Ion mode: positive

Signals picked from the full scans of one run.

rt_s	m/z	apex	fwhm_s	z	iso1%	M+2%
4	112.963	1.5e1	9	-	-	-
12	142.965	2.0e1	10	-	-	-
13	114.973	1.4e1	3	-	-	-
15	139.969	1.8e1	6	-	-	-
17	241.886	1.5e1	5	-	-	-
20	111.029	1.3e1	5	-	-	-
21	117.939	2.7e1	38	-	-	-
23	258.891	1.7e1	10	-	-	-
23	139.966	1.4e1	7	-	-	-
24	158.006	1.3e1	5	-	-	-
25	145.934	2.9e1	14	-	-	-
25	118.947	1.6e1	4	-	-	-
29	114.976	1.4e1	6	-	-	-
31	142.965	1.5e1	3	-	-	-
32	112.961	1.5e1	4	-	-	-
33	158.007	1.8e1	6	-	-	-
33	135.949	1.6e1	5	-	-	-
35	117.937	3.3e1	5	-	-	-
36	143.964	2.9e1	6	-	-	-
37	113.969	4.9e1	9	-	-	-
37	186.967	3.3e1	6	-	-	-
37	113.966	4.2e1	3	-	-	-
38	114.972	1.8e1	6	-	-	-
39	145.935	2.8e1	6	-	-	-
39	130.969	3.2e1	5	-	-	-
39	263.870	1.3e1	6	-	-	-
40	143.961	2.0e1	4	-	-	-
40	186.962	2.5e1	2	-	-	-
42	498.917	5.6e1	4	-	-	-
42	827.810	1.8e1	3	-	-	-
42	944.775	1.6e1	3	-	-	-
42	354.947	1.4e1	2	-	-	-
43	754.870	5.6e1	3	-	-	-
43	755.857	5.3e1	4	-	-	-
43	584.893	4.7e1	3	-	-	-
43	452.906	4.4e1	4	-	-	-
43	483.863	4.3e1	4	-	-	-
43	675.827	3.9e1	2	-	-	-
43	786.812	3.9e1	4	-	-	-
43	451.910	3.8e1	2	-	-	-
43	116.990	3.5e1	3	-	-	-
43	869.832	3.4e1	4	-	-	-
43	758.827	3.3e1	3	-	-	-
43	842.841	2.6e1	3	-	-	-
43	369.876	2.6e1	3	-	-	-
43	272.950	2.6e1	4	-	-	-
43	222.913	2.5e1	3	-	-	-
43	867.836	2.2e1	3	-	-	-
43	153.038	2.0e1	4	-	-	-
43	904.781	1.7e1	4	-	-	-
43	400.838	1.5e1	3	-	-	-
43	999.786	1.3e1	3	-	-	-
43	110.267	6.4e1	3	-	-	-
43	525.910	6.4e1	4	-	-	-
43	244.877	5.9e1	3	-	-	-
43	613.881	5.9e1	4	-	-	-
43	528.895	5.7e1	4	-	-	-
43	481.863	5.0e1	4	-	-	-
43	899.803	5.0e1	2	-	-	-
43	615.871	4.5e1	4	-	-	-
43	105.006	4.4e1	5	-	-	-
43	117.952	4.1e1	2	-	-	-
43	123.044	3.8e1	4	-	-	-
43	149.959	3.3e1	4	-	-	-
43	728.866	3.3e1	4	-	-	-
43	242.004	3.2e1	4	-	-	-
43	616.861	3.0e1	4	-	-	-
43	110.312	2.8e1	3	-	-	-
43	587.815	2.7e1	3	-	-	-
43	265.939	2.5e1	4	-	-	-
43	724.869	2.5e1	3	-	-	-
43	985.794	1.9e1	2	-	-	-
43	1000.776	1.8e1	3	-	-	-
43	911.811	1.7e1	3	-	-	-
43	370.876	1.6e1	3	-	-	-
43	512.814	1.6e1	4	-	-	-
43	538.885	1.4e1	3	-	-	-
43	302.905	1.3e1	5	-	-	-
44	296.952	6.1e1	4	-	-	-
44	442.886	5.7e1	4	-	-	-
44	450.909	5.6e1	4	-	-	-
44	871.822	5.3e1	2	-	-	-
44	482.860	4.1e1	4	-	-	-
44	497.921	4.0e1	4	-	-	-
44	727.858	3.6e1	3	-	-	-
44	752.866	3.4e1	4	-	-	-
44	726.872	2.6e1	3	-	-	-
44	567.847	2.6e1	4	-	-	-
44	245.875	2.4e1	4	-	-	-
44	473.835	2.3e1	4	-	-	-
44	1016.765	1.7e1	4	-	-	-
44	327.899	4.6e1	4	-	-	-
44	443.878	3.9e1	3	-	-	-
44	133.004	3.8e1	4	-	-	-
44	152.041	3.3e1	4	-	-	-
44	156.022	2.4e1	4	-	-	-
44	233.932	2.4e1	4	-	-	-
44	468.916	2.0e1	4	-	-	-
44	928.789	1.8e1	3	-	-	-
48	210.892	5.6e1	2	-	-	-
51	120.069	5.4e1	3	-	-	-
51	131.059	5.3e1	4	-	-	-
52	252.978	5.5e1	4	-	-	-
53	439.147	4.8e1	2	-	-	-
54	908.272	2.0e1	3	-	-	-
55	1750.051	4.3e1	2	1	87	-
56	217.135	5.3e1	3	-	-	-
56	204.092	4.9e1	2	-	-	-
56	686.256	4.6e1	2	-	-	-
56	1227.385	4.2e1	3	-	-	-
56	109.031	4.1e1	5	-	-	-
56	152.062	4.0e1	3	-	-	-
56	645.181	2.7e1	3	-	-	-
56	115.043	2.3e1	4	-	-	-
56	1749.557	5.6e1	2	-	-	-
56	174.080	5.2e1	2	-	-	-
56	364.078	5.2e1	3	-	-	-
56	696.734	4.6e1	3	-	-	-
56	245.118	3.7e1	2	-	-	-
56	1578.497	3.2e1	2	1	125	-
57	322.091	5.6e1	4	-	-	-
57	558.095	4.5e1	3	-	-	-
57	265.022	3.9e1	4	-	-	-
57	381.556	3.4e1	4	-	-	-
57	713.201	3.3e1	3	-	-	-
57	1201.267	4.3e1	4	-	-	-
57	397.049	2.8e1	4	-	-	-
57	1141.250	2.4e1	3	-	-	-
57	414.055	2.3e1	4	-	-	-
57	157.018	1.7e1	5	-	-	-
58	185.015	5.1e1	4	-	-	-
58	776.117	4.8e1	4	-	-	-
58	396.041	4.7e1	4	-	-	-
58	837.141	4.6e1	9	-	-	-
58	744.093	2.5e1	3	-	-	-
58	797.139	6.5e1	3	-	-	-
58	519.009	3.0e1	5	-	-	-
58	904.065	1.5e1	4	-	-	-
59	463.072	2.1e1	5	-	-	-
59	219.032	1.5e1	4	-	-	-
59	707.234	3.0e1	5	-	-	-
59	210.945	1.8e1	10	-	-	-
59	105.112	1.4e1	6	-	-	-
60	134.048	3.0e1	5	-	-	-
60	861.113	2.8e1	4	-	-	-
60	397.041	2.1e1	3	-	-	-
60	457.014	1.3e1	4	-	-	-
60	623.064	3.9e1	6	-	-	-
61	169.017	4.6e1	7	-	-	-
61	280.953	3.9e1	5	-	-	-
61	245.000	3.0e1	4	-	-	-
61	138.061	2.5e1	7	-	-	-
61	601.081	2.1e1	6	-	-	-
61	585.110	2.2e1	4	-	-	-
61	157.014	2.0e1	3	-	-	-
61	113.026	1.7e1	4	-	-	-
62	495.024	3.2e1	6	-	-	-
62	494.018	1.6e1	9	-	-	-
62	143.034	1.6e1	3	-	-	-
62	141.023	1.3e1	3	-	-	-
63	275.999	3.6e1	16	-	-	-
63	141.965	2.3e1	4	-	-	-
63	558.092	1.3e1	3	-	-	-
63	396.041	6.0e1	8	-	-	-
63	134.051	2.7e1	5	-	-	-
63	486.046	2.2e1	7	-	-	-
63	499.131	1.6e1	4	-	-	-
63	602.082	1.5e1	4	-	-	-
64	264.031	1.7e1	6	-	-	-
66	231.973	1.5e1	4	-	-	-
66	143.037	1.4e1	10	-	-	-
66	128.956	1.3e1	4	-	-	-
67	531.061	1.8e1	3	-	-	-
68	205.955	1.9e1	8	-	-	-
68	113.967	2.1e1	13	-	-	-
68	229.978	1.7e1	8	-	-	-
70	322.977	2.7e1	7	-	-	-
70	157.018	2.6e1	7	-	-	-
71	544.141	1.3e1	6	-	-	-
72	396.046	2.9e1	6	-	-	-
72	127.042	1.8e1	4	-	-	-
73	325.050	5.4e1	3	-	-	-
73	242.995	2.2e1	4	-	-	-
73	202.960	1.6e1	3	-	-	-
74	365.111	2.7e1	6	-	-	-
74	138.059	1.6e1	4	-	-	-
74	115.040	1.5e1	8	-	-	-
75	128.955	2.0e1	13	-	-	-
76	275.994	2.8e1	5	-	-	-
77	158.966	2.8e1	15	-	-	-
77	247.048	2.0e1	5	-	-	-
77	514.135	4.1e1	2	-	-	-
78	152.062	5.2e1	5	-	-	-
78	460.206	4.3e1	3	-	-	-
79	136.065	6.0e1	4	-	-	-
79	356.161	4.1e1	2	-	-	-
79	365.084	3.1e1	3	-	-	-
79	112.053	2.8e1	2	-	-	-
79	130.092	2.1e1	3	-	-	-
79	147.082	1.5e1	5	-	-	-
